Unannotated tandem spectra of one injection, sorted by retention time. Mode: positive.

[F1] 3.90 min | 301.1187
255.111 (100)
301.123 (67)
227.118 (35)
283.111 (18)
227.084 (15)
256.123 (15)
211.089 (14)
299.143 (13)
242.102 (12)
241.096 (12)
199.086 (11)
136.074 (10)
184.114 (10)
145.058 (9)
239.081 (9)
232.833 (9)
247.107 (9)
259.048 (9)
184.071 (8)
270.102 (8)
166.994 (8)
156.078 (8)
159.049 (7)
198.096 (7)
97.099 (7)
223.101 (7)
167.040 (7)
192.002 (7)

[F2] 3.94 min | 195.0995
135.044 (100)
195.097 (50)
170.948 (29)
170.985 (24)
113.963 (21)
152.040 (20)
143.977 (20)
83.045 (18)
98.985 (17)
153.030 (17)
81.075 (15)
116.994 (15)
155.002 (15)
170.918 (15)
179.110 (14)
80.947 (14)
134.888 (12)

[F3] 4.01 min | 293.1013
293.102 (100)
191.062 (12)
193.080 (9)
156.983 (8)
121.060 (8)
200.956 (8)
241.111 (8)
219.010 (8)
291.192 (8)
132.042 (7)
123.116 (7)
172.007 (7)
275.105 (7)
291.160 (7)
257.036 (6)
262.046 (6)
278.838 (6)
85.103 (6)
257.104 (6)
189.131 (5)
216.911 (5)
145.098 (5)
231.127 (5)
272.998 (5)
120.046 (4)

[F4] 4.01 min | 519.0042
343.185 (100)
389.106 (91)
335.205 (49)
435.104 (49)
498.501 (49)
510.012 (47)
508.002 (46)
358.028 (44)
286.865 (43)
86.097 (42)
345.998 (40)
375.205 (40)
230.120 (39)
354.915 (38)
458.217 (37)
292.936 (36)
330.973 (36)
130.063 (35)
198.130 (35)
239.132 (35)
428.106 (35)
261.149 (34)
353.069 (34)
472.323 (33)
103.098 (32)
130.045 (32)
459.674 (32)
230.049 (31)

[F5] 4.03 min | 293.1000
293.103 (100)
225.104 (51)
240.128 (31)
183.102 (29)
184.103 (24)
286.130 (22)
199.068 (20)
267.122 (19)
284.143 (17)
148.957 (16)
132.009 (15)
227.127 (15)
124.077 (15)
204.096 (14)
246.104 (14)
185.105 (14)
238.060 (14)
243.142 (14)
208.103 (13)
211.101 (13)
195.097 (13)
200.109 (13)
281.125 (13)
285.134 (13)
157.099 (12)
276.156 (12)
166.062 (12)
197.111 (12)

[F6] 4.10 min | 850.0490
807.995 (100)
809.002 (16)
850.043 (12)
154.997 (11)
175.987 (10)
479.284 (7)
807.908 (7)
675.990 (7)
183.956 (7)
641.969 (7)
320.924 (7)
756.837 (6)
676.968 (6)
694.013 (6)
129.103 (6)
228.930 (6)
539.064 (5)
775.270 (5)
246.920 (5)
580.288 (5)
232.920 (5)
381.962 (5)
501.284 (5)
795.998 (5)
228.907 (5)
380.926 (5)
429.929 (5)
672.625 (5)

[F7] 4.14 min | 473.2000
473.201 (100)
86.097 (6)
397.188 (6)
265.051 (6)
159.088 (6)
199.126 (5)
228.035 (5)
443.145 (5)
235.167 (4)
288.053 (4)
102.091 (4)
201.075 (4)
167.031 (4)
470.825 (4)
236.971 (4)
266.128 (4)
449.032 (3)
110.976 (3)
228.095 (3)
264.011 (3)
331.202 (3)
470.249 (3)
236.019 (3)
237.113 (3)
279.156 (3)
435.093 (3)
213.113 (3)
223.084 (3)

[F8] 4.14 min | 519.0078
507.495 (100)
516.086 (18)
279.990 (18)
502.650 (18)
234.050 (17)
516.531 (16)
508.037 (16)
516.229 (16)
168.983 (15)
229.931 (15)
337.994 (15)
404.215 (14)
247.930 (14)
298.092 (14)
378.167 (13)
95.049 (13)
196.064 (13)
431.688 (13)
442.489 (13)
118.043 (12)
473.088 (12)
228.030 (12)
339.114 (12)
459.279 (12)
497.998 (12)
498.478 (12)
151.083 (11)
246.052 (11)

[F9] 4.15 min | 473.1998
473.198 (100)
217.159 (12)
299.135 (8)
251.092 (6)
246.036 (5)
351.323 (5)
226.973 (5)
408.195 (5)
132.099 (4)
272.124 (4)
411.242 (4)
123.085 (4)
207.098 (4)
425.929 (4)
126.059 (4)
170.221 (4)
267.050 (4)
149.084 (4)
229.157 (4)
212.077 (4)
113.060 (3)
202.123 (3)
175.104 (3)
270.063 (3)
143.944 (3)
192.876 (3)
471.227 (3)
232.032 (3)

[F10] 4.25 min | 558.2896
347.221 (100)
365.230 (57)
366.245 (42)
348.221 (30)
109.100 (29)
538.156 (27)
330.211 (25)
243.173 (24)
349.242 (23)
123.118 (22)
271.010 (21)
375.660 (21)
405.223 (21)
329.987 (21)
464.188 (20)
329.228 (20)
361.100 (20)
318.763 (19)
327.886 (18)
100.992 (17)
241.139 (17)
269.188 (17)
398.938 (17)
429.098 (17)
167.013 (16)
313.177 (16)
415.220 (16)
461.190 (16)

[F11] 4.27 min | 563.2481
563.251 (100)
387.215 (52)
507.487 (28)
273.018 (24)
388.222 (23)
91.058 (17)
198.095 (16)
350.045 (16)
406.215 (16)
364.950 (16)
408.991 (16)
419.078 (16)
300.181 (15)
315.115 (15)
519.509 (15)
177.129 (15)
229.984 (15)
368.247 (15)
199.022 (14)
183.115 (14)
363.075 (14)
449.252 (14)
508.176 (14)
133.102 (13)
537.219 (13)
104.104 (13)
288.159 (13)
462.106 (13)

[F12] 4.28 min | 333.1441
333.143 (100)
331.208 (53)
174.093 (48)
287.139 (47)
162.091 (47)
190.086 (38)
288.141 (31)
315.143 (30)
215.114 (27)
316.136 (26)
232.130 (26)
144.082 (24)
283.119 (24)
185.101 (23)
291.139 (23)
162.146 (22)
256.096 (22)
210.092 (21)
300.100 (20)
119.067 (20)
136.081 (20)
198.085 (19)
293.218 (19)
297.125 (18)
317.159 (18)
227.112 (18)
225.102 (17)
314.085 (17)

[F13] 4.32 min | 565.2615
565.264 (100)
563.245 (33)
184.074 (29)
389.235 (24)
86.096 (23)
204.073 (22)
199.019 (19)
120.084 (18)
288.972 (16)
327.771 (15)
291.102 (15)
307.250 (15)
538.311 (15)
279.232 (14)
407.240 (14)
540.502 (14)
199.150 (13)
98.058 (13)
344.173 (13)
427.267 (13)
166.050 (12)
349.223 (12)
225.235 (12)
497.021 (12)
223.188 (12)
498.577 (12)
233.059 (11)
315.057 (11)

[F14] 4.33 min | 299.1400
299.137 (100)
163.077 (26)
225.106 (21)
85.029 (19)
197.104 (19)
184.113 (18)
191.107 (18)
283.101 (17)
271.146 (15)
196.113 (15)
200.955 (13)
284.023 (13)
143.074 (12)
207.089 (12)
106.067 (12)
211.062 (12)
239.123 (12)
157.016 (11)
102.093 (10)
220.110 (10)
241.143 (10)
242.141 (10)
132.079 (10)
151.109 (10)
184.994 (10)
247.085 (10)
238.109 (10)
209.048 (9)

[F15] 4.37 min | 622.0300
622.031 (100)
540.009 (13)
413.977 (7)
227.926 (6)
351.959 (5)
184.076 (5)
289.945 (5)
245.938 (5)
243.947 (5)
248.919 (4)
285.952 (4)
266.930 (4)
393.972 (4)
228.912 (4)
331.959 (4)
476.006 (4)
274.934 (3)
312.945 (3)
226.912 (3)
455.973 (3)
574.697 (3)
619.248 (3)
493.125 (3)
332.940 (3)
363.215 (3)
425.185 (3)
234.136 (2)
287.955 (2)

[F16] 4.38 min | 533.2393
533.239 (100)
305.151 (38)
498.493 (34)
273.119 (33)
475.155 (30)
425.181 (28)
431.094 (25)
225.084 (24)
142.937 (21)
330.908 (20)
494.196 (20)
384.088 (20)
118.064 (19)
248.121 (19)
337.094 (19)
183.089 (19)
185.114 (18)
351.186 (18)
97.066 (17)
137.096 (17)
453.233 (17)
135.085 (17)
199.124 (17)
255.084 (17)
267.044 (17)
301.132 (17)
359.154 (17)
370.877 (17)

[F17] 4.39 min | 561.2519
561.255 (100)
365.240 (49)
329.207 (37)
182.050 (30)
387.212 (28)
526.983 (26)
143.081 (26)
415.141 (26)
151.073 (25)
366.228 (25)
301.100 (23)
329.022 (23)
545.274 (23)
347.226 (22)
509.765 (22)
531.134 (22)
395.984 (22)
275.067 (21)
383.137 (21)
432.217 (21)
132.093 (21)
185.111 (21)
199.029 (21)
217.926 (20)
134.964 (20)
335.240 (20)
423.439 (20)
145.028 (19)

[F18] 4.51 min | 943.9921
943.986 (100)
171.996 (13)
216.033 (11)
148.079 (10)
738.096 (10)
600.273 (10)
701.422 (9)
536.014 (8)
865.375 (8)
333.066 (8)
688.714 (8)
520.028 (8)
629.528 (8)
500.088 (8)
662.754 (8)
668.883 (8)
754.946 (8)
925.332 (8)
153.061 (7)
237.137 (7)
435.143 (7)
678.335 (7)
449.219 (7)
544.058 (7)
661.274 (7)
720.512 (7)
763.407 (7)
226.907 (7)

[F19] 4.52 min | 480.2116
480.217 (100)
452.216 (15)
295.150 (14)
392.190 (12)
340.979 (11)
337.133 (10)
121.046 (10)
223.067 (9)
313.110 (9)
219.068 (9)
154.082 (9)
239.177 (9)
422.183 (9)
270.104 (8)
478.213 (8)
472.789 (8)
114.954 (8)
371.023 (8)
250.042 (8)
346.969 (8)
379.195 (8)
385.470 (8)
149.037 (8)
351.106 (8)
474.668 (8)
288.121 (7)
287.055 (7)
384.230 (7)

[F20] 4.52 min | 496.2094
303.131 (100)
286.124 (41)
301.114 (31)
304.147 (31)
494.249 (28)
229.090 (27)
407.030 (22)
283.950 (21)
136.074 (21)
456.805 (21)
209.014 (20)
259.141 (20)
297.114 (20)
415.350 (19)
243.111 (19)
279.120 (18)
285.120 (18)
354.264 (17)
142.122 (17)
268.021 (17)
440.196 (17)
450.192 (17)
221.067 (16)
364.882 (16)
241.133 (15)
292.029 (15)
472.938 (15)
116.915 (15)

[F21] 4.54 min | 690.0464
173.130 (100)
656.526 (25)
84.079 (24)
667.351 (23)
104.106 (18)
120.082 (17)
147.112 (15)
185.094 (14)
203.078 (14)
417.246 (14)
473.275 (14)
193.119 (14)
245.128 (13)
86.094 (13)
417.962 (13)
245.094 (13)
440.900 (13)
454.235 (13)
472.765 (12)
226.120 (12)
324.158 (12)
338.213 (12)
624.825 (12)
335.667 (12)
455.257 (12)
464.269 (12)
387.173 (11)
657.033 (11)

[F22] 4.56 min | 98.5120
87.005 (100)
96.009 (31)
79.003 (14)
80.992 (14)
95.017 (11)
88.956 (10)
79.017 (8)
89.863 (5)

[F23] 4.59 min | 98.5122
87.003 (100)
96.012 (29)
94.982 (12)
79.947 (10)
77.999 (9)
81.936 (8)

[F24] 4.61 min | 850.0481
808.000 (100)
809.009 (27)
850.053 (20)
182.971 (6)
796.620 (6)
604.350 (5)
567.082 (5)
848.351 (5)
227.926 (5)
665.862 (5)
166.925 (5)
274.225 (5)
203.911 (5)
247.993 (5)
201.123 (5)
248.105 (5)
237.973 (4)
174.987 (4)
576.521 (4)
164.957 (4)
236.956 (4)
361.206 (4)
441.178 (4)
607.519 (4)
171.086 (4)
199.103 (4)
209.083 (4)
302.123 (4)

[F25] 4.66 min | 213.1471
213.145 (100)
84.958 (23)
131.934 (20)
123.079 (18)
126.056 (16)
171.063 (14)
111.042 (13)
165.975 (13)
193.079 (12)
170.067 (11)
201.055 (11)
174.009 (11)
107.090 (10)
151.093 (9)
157.072 (9)
205.037 (9)
162.004 (8)
125.986 (8)
167.994 (8)
176.156 (8)
119.087 (7)
97.073 (7)
143.992 (3)

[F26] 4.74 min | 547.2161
547.217 (100)
526.987 (28)
371.173 (25)
470.978 (21)
197.081 (17)
229.929 (16)
236.954 (15)
519.494 (12)
277.160 (11)
344.036 (11)
481.229 (10)
484.244 (10)
185.000 (10)
246.955 (10)
340.948 (10)
527.214 (10)
301.124 (9)
376.174 (9)
417.148 (9)
230.982 (9)
321.152 (9)
337.100 (9)
353.169 (8)
447.199 (8)
524.952 (8)
238.960 (8)
249.926 (8)
528.537 (8)

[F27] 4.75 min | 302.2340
302.236 (100)
243.159 (16)
85.031 (12)
259.110 (12)
141.124 (10)
289.069 (8)
213.141 (8)
259.280 (8)
111.084 (7)
244.166 (7)
247.210 (7)
246.925 (7)
218.118 (6)
169.106 (6)
220.148 (6)
216.971 (6)
269.193 (6)
83.012 (6)
130.920 (6)
197.107 (6)
159.056 (5)
199.170 (5)
219.993 (5)
249.005 (5)
280.168 (5)
284.112 (5)
123.081 (5)
134.919 (5)

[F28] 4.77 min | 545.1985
545.201 (100)
498.491 (26)
369.165 (16)
507.498 (16)
370.174 (9)
387.177 (7)
480.517 (7)
325.178 (7)
507.157 (7)
197.090 (6)
388.154 (6)
440.681 (6)
222.969 (6)
541.862 (6)
392.004 (6)
302.103 (5)
288.180 (5)
300.860 (5)
435.200 (5)
254.849 (5)
352.653 (5)
412.100 (5)
479.141 (5)
113.953 (5)
447.066 (5)
133.978 (5)
342.986 (5)
215.061 (4)

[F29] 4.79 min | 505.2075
329.177 (100)
301.181 (94)
283.169 (67)
459.203 (50)
265.160 (36)
330.178 (33)
241.120 (30)
284.172 (30)
223.110 (27)
300.140 (23)
183.079 (21)
222.103 (19)
251.134 (18)
302.177 (17)
337.074 (17)
389.011 (16)
207.106 (15)
153.074 (15)
335.155 (15)
375.075 (15)
460.199 (15)
134.822 (14)
299.137 (14)
312.168 (14)
147.120 (14)
288.047 (14)
285.185 (13)
503.144 (13)

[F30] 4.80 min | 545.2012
545.196 (100)
388.190 (39)
534.502 (31)
454.167 (30)
498.988 (30)
508.003 (30)
498.486 (26)
259.161 (23)
463.214 (23)
229.967 (22)
496.483 (22)
232.924 (21)
229.916 (20)
371.087 (19)
453.003 (19)
128.991 (19)
197.093 (19)
250.057 (19)
190.955 (18)
199.023 (18)
323.166 (18)
251.119 (18)
266.943 (18)
489.245 (18)
86.097 (17)
359.187 (17)
369.189 (17)
503.273 (17)

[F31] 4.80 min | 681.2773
429.169 (100)
299.140 (90)
300.145 (49)
430.186 (46)
650.251 (30)
143.081 (28)
531.218 (28)
411.211 (25)
351.144 (25)
348.711 (24)
491.290 (24)
169.055 (23)
172.100 (23)
206.870 (22)
183.038 (22)
447.061 (22)
182.098 (20)
634.346 (20)
438.015 (19)
583.233 (19)
293.124 (19)
163.088 (19)
642.753 (19)
672.316 (19)
258.142 (18)
349.042 (18)
431.171 (17)
494.249 (17)

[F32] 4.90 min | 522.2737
328.229 (100)
498.496 (30)
507.500 (16)
508.008 (14)
282.228 (13)
330.216 (13)
329.241 (12)
322.100 (12)
484.839 (11)
146.095 (11)
301.182 (10)
241.124 (10)
130.984 (9)
265.204 (9)
275.079 (9)
327.384 (9)
228.897 (8)
215.160 (8)
224.228 (8)
338.123 (8)
303.087 (8)
423.057 (8)
489.172 (8)
198.976 (7)
412.432 (7)
225.163 (7)
503.390 (7)
245.993 (7)

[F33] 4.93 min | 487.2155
487.217 (100)
314.176 (11)
229.084 (3)
112.074 (2)
201.091 (2)
164.108 (1)
195.063 (1)
169.072 (1)
261.814 (1)
141.072 (1)
378.140 (1)
329.142 (1)
421.687 (1)
196.979 (1)
198.063 (1)
327.122 (1)
472.231 (1)
453.982 (1)
123.012 (1)
298.112 (1)
257.094 (1)
262.142 (1)
278.286 (1)
250.160 (1)
185.042 (1)
215.038 (1)
248.102 (1)
312.262 (1)

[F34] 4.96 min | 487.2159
487.217 (100)
314.173 (14)
315.181 (6)
443.134 (6)
149.094 (5)
257.038 (5)
229.052 (4)
141.073 (4)
229.092 (4)
211.064 (4)
277.037 (4)
335.041 (4)
211.128 (4)
274.800 (4)
472.217 (4)
381.142 (4)
198.052 (4)
136.921 (3)
341.102 (3)
382.849 (3)
464.937 (3)
138.904 (3)
340.177 (3)
443.198 (3)
461.165 (3)
485.288 (3)
131.052 (3)
197.062 (3)

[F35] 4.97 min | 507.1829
443.139 (100)
444.146 (41)
136.921 (34)
329.170 (33)
484.163 (33)
327.159 (31)
363.185 (29)
175.111 (27)
363.148 (26)
113.962 (25)
157.068 (25)
158.906 (24)
172.944 (23)
484.128 (23)
286.187 (21)
131.086 (20)
234.942 (18)
288.205 (18)
461.152 (18)
502.175 (18)
232.937 (17)
325.160 (17)
389.105 (17)
191.024 (17)
154.993 (16)
485.083 (16)
166.052 (16)
214.972 (16)

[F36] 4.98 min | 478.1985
478.198 (100)
318.160 (42)
450.202 (32)
299.141 (26)
306.208 (24)
347.154 (23)
271.207 (19)
152.072 (18)
354.043 (15)
401.010 (15)
460.190 (15)
209.104 (14)
232.977 (14)
184.942 (14)
388.178 (14)
407.126 (14)
189.163 (13)
327.111 (13)
330.156 (13)
476.233 (13)
197.863 (13)
300.142 (13)
312.201 (13)
346.128 (13)
461.203 (13)
472.125 (13)
157.105 (12)
252.114 (12)

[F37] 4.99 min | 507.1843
443.145 (100)
444.138 (31)
505.211 (28)
466.161 (23)
343.141 (20)
136.922 (18)
190.954 (17)
485.167 (16)
211.935 (16)
345.180 (15)
484.157 (14)
231.976 (14)
329.171 (12)
407.115 (12)
459.110 (12)
464.118 (12)
408.122 (12)
195.956 (12)
113.964 (11)
270.204 (11)
425.128 (11)
234.946 (10)
443.483 (10)
154.932 (10)
461.117 (9)
271.203 (9)
502.174 (9)
364.192 (9)

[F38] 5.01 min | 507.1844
443.138 (100)
343.136 (28)
444.142 (26)
136.921 (25)
459.111 (22)
361.156 (21)
502.186 (19)
195.959 (18)
484.167 (18)
505.214 (16)
229.937 (15)
425.132 (14)
407.112 (14)
423.089 (14)
344.144 (12)
270.199 (12)
190.955 (12)
461.155 (12)
345.176 (11)
234.949 (11)
464.117 (10)
466.165 (10)
154.937 (9)
309.149 (9)
484.135 (9)
195.109 (8)
294.878 (8)
443.020 (8)

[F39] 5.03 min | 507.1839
443.144 (100)
505.208 (38)
345.176 (37)
327.159 (36)
131.972 (28)
329.168 (26)
154.933 (25)
211.929 (25)
136.925 (23)
441.105 (23)
484.170 (23)
195.923 (22)
441.066 (22)
444.147 (22)
234.952 (21)
195.959 (21)
464.114 (19)
486.155 (19)
502.180 (19)
113.966 (19)
466.152 (18)
172.940 (17)
407.113 (17)
459.112 (17)
138.924 (17)
142.074 (17)
249.149 (16)
133.976 (16)

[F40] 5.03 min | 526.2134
443.144 (100)
484.172 (27)
425.129 (23)
154.933 (20)
136.922 (19)
444.149 (17)
507.193 (14)
432.179 (13)
483.134 (12)
502.166 (12)
485.169 (12)
345.169 (12)
213.976 (11)
407.115 (11)
172.940 (10)
341.162 (10)
196.069 (9)
461.155 (9)
407.167 (9)
210.884 (8)
347.179 (8)
430.005 (8)
225.111 (8)
223.886 (7)
293.175 (7)
309.157 (7)
328.154 (7)
216.930 (7)

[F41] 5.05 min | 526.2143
443.146 (100)
136.921 (48)
363.181 (34)
484.168 (31)
327.171 (30)
425.130 (29)
213.971 (28)
345.172 (23)
466.154 (23)
507.189 (18)
444.142 (15)
507.508 (14)
361.148 (14)
271.207 (14)
195.958 (13)
138.918 (13)
299.133 (13)
485.210 (13)
526.221 (13)
347.182 (12)
253.200 (12)
461.159 (12)
230.985 (11)
138.054 (11)
212.888 (11)
337.248 (11)
407.117 (11)
485.160 (11)

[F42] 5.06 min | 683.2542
461.159 (100)
333.143 (81)
529.214 (64)
511.199 (57)
190.087 (43)
317.110 (40)
199.090 (36)
315.097 (36)
547.217 (34)
271.110 (33)
630.232 (33)
629.251 (31)
683.245 (30)
253.197 (30)
333.103 (29)
629.220 (28)
187.090 (26)
148.077 (23)
359.123 (22)
293.164 (22)
229.094 (22)
269.087 (21)
358.126 (21)
363.187 (21)
530.225 (21)
215.119 (21)
233.096 (21)
649.237 (20)

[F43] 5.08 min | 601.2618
299.138 (100)
184.072 (64)
271.205 (33)
297.127 (20)
300.140 (16)
564.312 (16)
528.575 (16)
225.103 (14)
293.147 (14)
567.531 (14)
212.138 (13)
223.117 (13)
324.154 (12)
583.256 (12)
242.103 (12)
263.007 (12)
308.981 (12)
373.141 (12)
285.132 (12)
168.971 (11)
346.141 (11)
361.183 (11)
450.189 (11)
211.082 (11)
415.150 (11)
105.070 (11)
159.115 (11)
163.115 (11)

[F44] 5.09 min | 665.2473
315.136 (100)
333.111 (63)
188.072 (39)
315.093 (24)
233.089 (23)
243.110 (15)
529.202 (13)
269.089 (13)
254.102 (13)
443.150 (13)
464.096 (12)
291.094 (11)
162.083 (11)
201.098 (11)
301.112 (10)
146.061 (10)
205.105 (10)
333.050 (9)
334.113 (9)
190.070 (9)
248.915 (9)
270.118 (9)
316.099 (9)
503.089 (9)
530.232 (9)
149.085 (8)
469.169 (8)
493.171 (8)

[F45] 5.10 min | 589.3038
589.301 (100)
464.220 (78)
297.123 (72)
184.075 (71)
465.231 (35)
466.238 (27)
86.097 (26)
346.194 (22)
299.136 (21)
323.020 (21)
104.105 (20)
374.274 (20)
509.136 (20)
107.088 (18)
587.287 (18)
214.140 (18)
195.960 (17)
333.184 (16)
225.136 (16)
218.899 (16)
425.124 (16)
507.184 (15)
529.321 (15)
392.214 (15)
557.303 (15)
355.208 (14)
406.214 (14)
142.939 (13)

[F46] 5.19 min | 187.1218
187.121 (100)
84.961 (34)
165.070 (26)
115.966 (24)
162.969 (16)
95.131 (15)
181.013 (15)
105.057 (14)
124.085 (13)
145.959 (12)
163.027 (12)
102.974 (11)
134.957 (11)
181.951 (10)
128.988 (10)
141.993 (10)
125.987 (9)
100.931 (8)
154.985 (8)
163.964 (8)
90.955 (8)
157.087 (8)
165.010 (7)
145.101 (7)
139.992 (6)
183.012 (5)
133.978 (5)
105.934 (4)

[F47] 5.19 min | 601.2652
299.141 (100)
184.072 (55)
582.317 (21)
564.292 (15)
303.132 (13)
565.312 (12)
104.104 (12)
300.145 (12)
301.156 (11)
285.119 (10)
301.121 (9)
125.003 (9)
539.242 (7)
564.338 (7)
598.322 (7)
286.132 (7)
170.071 (7)
374.027 (7)
540.932 (6)
280.333 (6)
599.252 (6)
240.128 (6)
259.037 (5)
269.129 (5)
544.136 (5)
567.228 (5)
155.087 (5)
181.008 (5)

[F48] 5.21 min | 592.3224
184.077 (100)
592.329 (67)
271.205 (23)
416.338 (20)
104.105 (17)
553.267 (14)
258.114 (14)
196.952 (13)
125.001 (13)
166.068 (11)
389.163 (10)
589.288 (10)
221.102 (10)
349.214 (10)
185.079 (9)
348.048 (9)
141.063 (9)
181.863 (9)
219.138 (9)
227.141 (9)
163.006 (9)
243.118 (9)
346.187 (9)
149.131 (9)
280.910 (9)
361.122 (9)
172.097 (8)
181.097 (8)

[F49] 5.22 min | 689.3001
689.300 (100)
127.088 (7)
165.087 (5)
136.963 (5)
142.939 (5)
141.077 (5)
254.192 (5)
531.098 (5)
327.150 (5)
435.211 (5)
684.130 (5)
131.082 (5)
389.103 (5)
473.244 (5)
541.166 (5)
120.077 (4)
227.099 (4)
104.107 (4)
193.010 (4)
245.055 (4)
562.248 (4)
299.133 (4)
310.166 (4)
466.127 (4)
406.773 (4)
604.189 (4)
421.949 (4)
226.157 (4)

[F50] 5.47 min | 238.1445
238.146 (100)
178.125 (94)
123.082 (14)
148.079 (12)
187.096 (10)
178.999 (8)
94.002 (8)
85.026 (7)
195.910 (7)
83.079 (6)
210.160 (6)
221.080 (6)
163.092 (6)
111.048 (5)
213.927 (5)
149.095 (5)
163.149 (4)
159.028 (4)
136.113 (3)
91.052 (2)

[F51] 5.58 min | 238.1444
238.146 (100)
178.121 (27)
195.107 (9)
136.099 (9)
95.086 (9)
123.038 (8)
179.105 (8)
119.087 (8)
125.095 (8)
126.048 (6)
215.027 (6)
223.061 (6)
108.078 (6)
113.966 (5)
133.103 (5)
139.008 (5)
123.079 (5)
181.049 (4)
217.056 (4)
221.045 (3)
111.924 (3)

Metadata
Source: Homo sapiens
Instrument: maXis 4G
Preparation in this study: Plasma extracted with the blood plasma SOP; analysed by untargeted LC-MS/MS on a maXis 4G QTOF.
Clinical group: healthy
Material: blood plasma
Dataset: Nobel twin study blood plasma
Tags: blood, serum, twins, NAFLD, Cirrhosis
MassIVE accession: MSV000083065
